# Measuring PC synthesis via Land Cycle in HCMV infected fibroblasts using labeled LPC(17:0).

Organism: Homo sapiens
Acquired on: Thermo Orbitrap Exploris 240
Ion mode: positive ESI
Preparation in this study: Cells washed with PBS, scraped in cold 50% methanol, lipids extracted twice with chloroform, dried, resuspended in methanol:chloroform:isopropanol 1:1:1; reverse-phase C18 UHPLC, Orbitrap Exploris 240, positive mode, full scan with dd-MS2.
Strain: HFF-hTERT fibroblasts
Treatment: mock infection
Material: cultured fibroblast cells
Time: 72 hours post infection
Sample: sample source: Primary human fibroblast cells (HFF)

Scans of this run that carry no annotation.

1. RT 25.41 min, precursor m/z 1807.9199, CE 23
tall (above 20% of base peak): [202.0777]
medium (5-20%): [164.4612 / 211.6644]

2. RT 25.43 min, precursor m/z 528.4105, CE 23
tall (above 20% of base peak): [89.0865 / 295.9813 / 456.2334 / 517.6263]

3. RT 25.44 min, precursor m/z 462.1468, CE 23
tall (above 20% of base peak): [53.9184 / 109.0187 / 135.0184 / 144.8448 / 228.9685 / 235.8269 / 291.0941]

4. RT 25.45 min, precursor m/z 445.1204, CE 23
tall (above 20% of base peak): [51.0021 / 73.8820 / 88.9781 / 105.8752 / 260.1838 / 272.8909 / 315.3883 / 428.6875 / 441.4594]

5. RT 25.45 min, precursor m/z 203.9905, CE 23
tall (above 20% of base peak): [203.9902]
medium (5-20%): [47.0323 / 88.9780 / 90.1022]

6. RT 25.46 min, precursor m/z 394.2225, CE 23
tall (above 20% of base peak): [53.8890 / 54.6846 / 72.5918 / 75.0964 / 82.8236 / 83.4271 / 199.3028 / 214.4258 / 228.9695 / 273.3844 / 379.5736]

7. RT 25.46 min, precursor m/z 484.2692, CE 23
tall (above 20% of base peak): [131.8327 / 228.9617 / 447.0366 / 484.2751]
medium (5-20%): [191.2251]

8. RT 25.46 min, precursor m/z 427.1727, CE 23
tall (above 20% of base peak): [228.9551 / 228.9702 / 427.1725]
medium (5-20%): [57.9568 / 178.9420 / 313.1358]

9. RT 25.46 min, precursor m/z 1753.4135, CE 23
tall (above 20% of base peak): [286.9352 / 287.6862 / 300.0056 / 322.0747 / 326.3388 / 476.4560 / 1145.2019]

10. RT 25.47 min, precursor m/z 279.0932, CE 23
tall (above 20% of base peak): [279.0932]
short (below 5%): [53.6670 / 76.8701 / 101.4871 / 102.0132 / 232.1732]

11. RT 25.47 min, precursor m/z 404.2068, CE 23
tall (above 20% of base peak): [75.0947 / 88.9782 / 118.8388 / 167.1854 / 169.8167 / 202.0891 / 228.9586 / 228.9745 / 343.8049]

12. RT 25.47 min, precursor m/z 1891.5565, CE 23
tall (above 20% of base peak): [180.2630 / 202.0889 / 216.9486 / 228.9567 / 228.9721 / 337.1949 / 383.9596 / 400.0911 / 462.7615 / 515.9333 / 624.5969 / 809.4324]

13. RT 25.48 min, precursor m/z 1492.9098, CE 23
tall (above 20% of base peak): [327.2605 / 343.8883 / 470.2255 / 1165.0750 / 1396.1366 / 1412.3770]

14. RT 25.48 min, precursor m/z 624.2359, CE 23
tall (above 20% of base peak): [94.9329 / 111.1686 / 135.6157 / 152.3150 / 173.2950 / 190.1743 / 268.9582 / 285.6654]

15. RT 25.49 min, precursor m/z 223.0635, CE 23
tall (above 20% of base peak): [64.9408 / 202.0657 / 221.2744 / 223.0640]
medium (5-20%): [146.9408]

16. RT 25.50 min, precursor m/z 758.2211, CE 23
tall (above 20% of base peak): [281.0506 / 299.0615 / 355.0697 / 359.0280 / 415.0368 / 429.0888 / 503.1071]
medium (5-20%): [80.9479 / 146.1513 / 149.0449 / 167.0552 / 221.0844 / 225.0428 / 228.9631 / 239.0955 / 341.0189 / 355.0946 / 390.2267 / 425.6710 / 449.9029 / 550.1340 / 627.6945]

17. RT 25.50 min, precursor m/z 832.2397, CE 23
tall (above 20% of base peak): [149.0457 / 202.0889 / 281.0518 / 299.0619 / 300.0614 / 355.0692 / 356.0715]
medium (5-20%): [98.1067 / 127.1341 / 128.8671 / 168.8600 / 221.0861 / 287.8915 / 322.0545 / 364.9630 / 467.3712]

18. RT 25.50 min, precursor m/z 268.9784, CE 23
tall (above 20% of base peak): [52.0088 / 60.9918 / 118.2275 / 138.5669 / 180.5213 / 219.0024 / 263.3517]

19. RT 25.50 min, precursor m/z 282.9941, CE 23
tall (above 20% of base peak): [86.0910 / 93.9093 / 202.0890 / 205.2395 / 228.9684 / 245.0245]

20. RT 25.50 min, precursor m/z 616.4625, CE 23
tall (above 20% of base peak): [67.9313 / 71.0859 / 89.0599 / 105.8988 / 421.4087 / 504.7875 / 593.8135]

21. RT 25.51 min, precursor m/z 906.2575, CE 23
tall (above 20% of base peak): [228.9586 / 228.9714 / 355.0699 / 429.0891 / 601.4449 / 624.6053 / 625.5723 / 722.1047]

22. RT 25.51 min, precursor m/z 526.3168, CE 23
tall (above 20% of base peak): [87.9653 / 119.9991 / 188.0721 / 228.9627 / 249.8027 / 249.8192 / 303.2479 / 446.6637 / 470.7957]

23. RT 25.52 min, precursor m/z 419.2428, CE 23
tall (above 20% of base peak): [52.6036 / 54.1106 / 56.7021 / 56.9308 / 58.1422 / 60.5949 / 78.6112 / 91.8737 / 108.3647 / 134.6951 / 136.8383 / 166.7551 / 172.7624 / 240.5499]

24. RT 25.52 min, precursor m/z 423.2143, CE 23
tall (above 20% of base peak): [423.2134]
medium (5-20%): [94.0057 / 118.0718 / 202.0889 / 228.9691 / 394.9644]

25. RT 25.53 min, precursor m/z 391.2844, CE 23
tall (above 20% of base peak): [104.1202 / 136.0213 / 161.0425 / 172.9084 / 202.0891 / 228.9646 / 280.6890]

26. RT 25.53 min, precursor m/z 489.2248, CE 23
tall (above 20% of base peak): [489.2250]
medium (5-20%): [88.9781 / 145.1614 / 202.0890 / 228.9701 / 269.0933]
short (below 5%): [69.9221 / 207.8637]

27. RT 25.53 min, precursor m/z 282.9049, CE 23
tall (above 20% of base peak): [92.8639 / 107.1027 / 182.9625 / 202.0890 / 228.9672]

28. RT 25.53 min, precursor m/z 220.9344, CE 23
tall (above 20% of base peak): [90.9768 / 160.0686 / 181.2184]

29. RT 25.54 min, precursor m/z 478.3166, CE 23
tall (above 20% of base peak): [202.0890 / 207.9997 / 239.7874 / 243.1984 / 243.8480 / 430.7454]

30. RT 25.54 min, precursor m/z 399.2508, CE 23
tall (above 20% of base peak): [71.0150 / 97.0798 / 134.8421 / 175.1816 / 228.9600 / 276.8553]

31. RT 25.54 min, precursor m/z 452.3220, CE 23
tall (above 20% of base peak): [105.9689 / 112.9953 / 164.8067 / 216.8130 / 291.0012]

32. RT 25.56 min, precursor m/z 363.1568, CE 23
tall (above 20% of base peak): [228.9670 / 363.1556]
medium (5-20%): [55.9246 / 119.0576 / 220.2791 / 334.3767]

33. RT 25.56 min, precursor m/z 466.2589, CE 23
tall (above 20% of base peak): [52.0500 / 52.9118 / 171.7985 / 202.0890 / 223.9054]

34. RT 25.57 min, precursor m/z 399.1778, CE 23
tall (above 20% of base peak): [399.1775]
medium (5-20%): [228.9593]
short (below 5%): [58.0112 / 70.9284 / 173.1173 / 229.0302 / 263.1254 / 268.1508 / 284.0183 / 345.2857]

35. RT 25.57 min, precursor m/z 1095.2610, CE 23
tall (above 20% of base peak): [147.0144 / 202.0891 / 214.8636 / 287.7303]

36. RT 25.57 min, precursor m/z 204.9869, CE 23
tall (above 20% of base peak): [204.9872]
medium (5-20%): [60.0252 / 88.9784 / 135.0484]

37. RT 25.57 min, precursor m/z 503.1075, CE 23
tall (above 20% of base peak): [149.0449 / 174.0045 / 228.9629 / 281.0507 / 297.2944 / 299.0612 / 359.0277 / 415.0358]
medium (5-20%): [62.9842]

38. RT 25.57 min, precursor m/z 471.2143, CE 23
tall (above 20% of base peak): [202.0658 / 471.2136]
medium (5-20%): [108.9141 / 309.9296]

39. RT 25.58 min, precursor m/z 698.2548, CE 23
tall (above 20% of base peak): [165.1928 / 202.0890 / 228.9621 / 244.7583 / 369.1213 / 603.4709]

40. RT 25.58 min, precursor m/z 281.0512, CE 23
tall (above 20% of base peak): [118.1520 / 139.9931 / 155.8161 / 195.9432 / 228.9605 / 247.1793 / 281.0516]

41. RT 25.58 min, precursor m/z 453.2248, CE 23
tall (above 20% of base peak): [50.0440 / 202.0890 / 414.0159 / 453.2247]
medium (5-20%): [74.0203 / 228.9697]

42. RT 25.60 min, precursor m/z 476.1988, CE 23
tall (above 20% of base peak): [60.2256 / 100.1635 / 111.7964 / 128.3877 / 128.3967 / 192.6605 / 202.0658 / 211.4425 / 228.9582 / 228.9707]

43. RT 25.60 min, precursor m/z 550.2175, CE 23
tall (above 20% of base peak): [81.9594 / 130.9765 / 228.9710 / 286.7046 / 448.5336 / 455.9360 / 524.3711 / 548.0532]

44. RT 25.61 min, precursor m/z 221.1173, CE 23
tall (above 20% of base peak): [221.1171]
medium (5-20%): [90.9769]
short (below 5%): [72.0365 / 93.0329 / 102.9332]

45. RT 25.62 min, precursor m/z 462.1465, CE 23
tall (above 20% of base peak): [88.9780 / 125.0106 / 186.0420 / 228.9605 / 249.7810]

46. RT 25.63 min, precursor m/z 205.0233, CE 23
tall (above 20% of base peak): [88.9781 / 202.0777 / 205.0231]
medium (5-20%): [87.9955 / 110.9657 / 152.0112 / 178.1049]

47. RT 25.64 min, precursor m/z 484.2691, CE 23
tall (above 20% of base peak): [87.9822 / 202.0779 / 228.9642 / 326.6851 / 344.9641 / 459.3859]

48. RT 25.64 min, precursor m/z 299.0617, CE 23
tall (above 20% of base peak): [202.0775 / 225.1276 / 228.9673]
medium (5-20%): [58.0142 / 68.0345]

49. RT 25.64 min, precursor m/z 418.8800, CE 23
tall (above 20% of base peak): [202.0777]
medium (5-20%): [78.1103 / 108.1422 / 158.8282 / 174.9928 / 262.2536 / 366.1537]

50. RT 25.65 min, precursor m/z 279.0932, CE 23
tall (above 20% of base peak): [202.0778 / 279.0934]
medium (5-20%): [105.9936 / 152.8124 / 178.0711 / 203.0823 / 228.9652]
short (below 5%): [87.9035 / 177.0646]

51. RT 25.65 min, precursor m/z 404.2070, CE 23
tall (above 20% of base peak): [202.0776 / 228.9698]
medium (5-20%): [68.0894 / 86.8678 / 202.0518 / 227.0711 / 228.9579 / 323.3760]

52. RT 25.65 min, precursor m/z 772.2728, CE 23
tall (above 20% of base peak): [80.9480 / 202.0777 / 228.9682]
medium (5-20%): [111.8796 / 203.0820 / 231.2263 / 286.0588 / 404.2426 / 443.8413 / 543.7962 / 601.0064 / 626.5255]

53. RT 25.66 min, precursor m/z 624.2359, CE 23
tall (above 20% of base peak): [202.0774 / 228.9674]
medium (5-20%): [111.9506 / 156.0195 / 162.9807 / 264.2805 / 350.2071 / 409.7556]

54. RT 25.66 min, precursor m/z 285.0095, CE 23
tall (above 20% of base peak): [202.0779 / 228.9682 / 279.9251]
medium (5-20%): [254.9069]

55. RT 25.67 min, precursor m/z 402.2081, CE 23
tall (above 20% of base peak): [202.0781 / 228.9689]
medium (5-20%): [96.1807 / 107.2301 / 130.2975 / 172.3948 / 175.4457 / 222.6514 / 234.9742 / 240.5013]

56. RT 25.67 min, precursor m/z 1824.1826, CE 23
tall (above 20% of base peak): [202.0779 / 203.0821 / 228.9624 / 511.4384 / 1601.4945]
medium (5-20%): [206.9910 / 304.6427 / 1393.4135]

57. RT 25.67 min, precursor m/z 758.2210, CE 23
tall (above 20% of base peak): [281.0507 / 299.0616 / 355.0703 / 359.0291 / 415.0376 / 429.0885 / 503.1069]
medium (5-20%): [149.0451 / 167.0560 / 221.0844 / 225.0431 / 228.9608 / 239.0954 / 283.1114 / 295.1031 / 341.0176 / 758.2205]
short (below 5%): [200.0611 / 236.9097 / 396.2500]

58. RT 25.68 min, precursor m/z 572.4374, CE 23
tall (above 20% of base peak): [136.1454 / 228.9645 / 251.9038 / 252.0036 / 256.1937 / 274.9967 / 287.0547 / 443.4052]

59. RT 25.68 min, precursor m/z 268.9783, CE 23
tall (above 20% of base peak): [63.8461 / 67.2515 / 71.5603 / 71.9735 / 88.4626 / 95.2680 / 97.4529 / 104.2331 / 150.5396 / 158.0020 / 170.2741 / 198.6226 / 223.1622]

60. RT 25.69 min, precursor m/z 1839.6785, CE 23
tall (above 20% of base peak): [202.0656 / 228.9622 / 242.5956 / 301.1390 / 378.3150 / 450.7643 / 534.6802 / 701.5278]
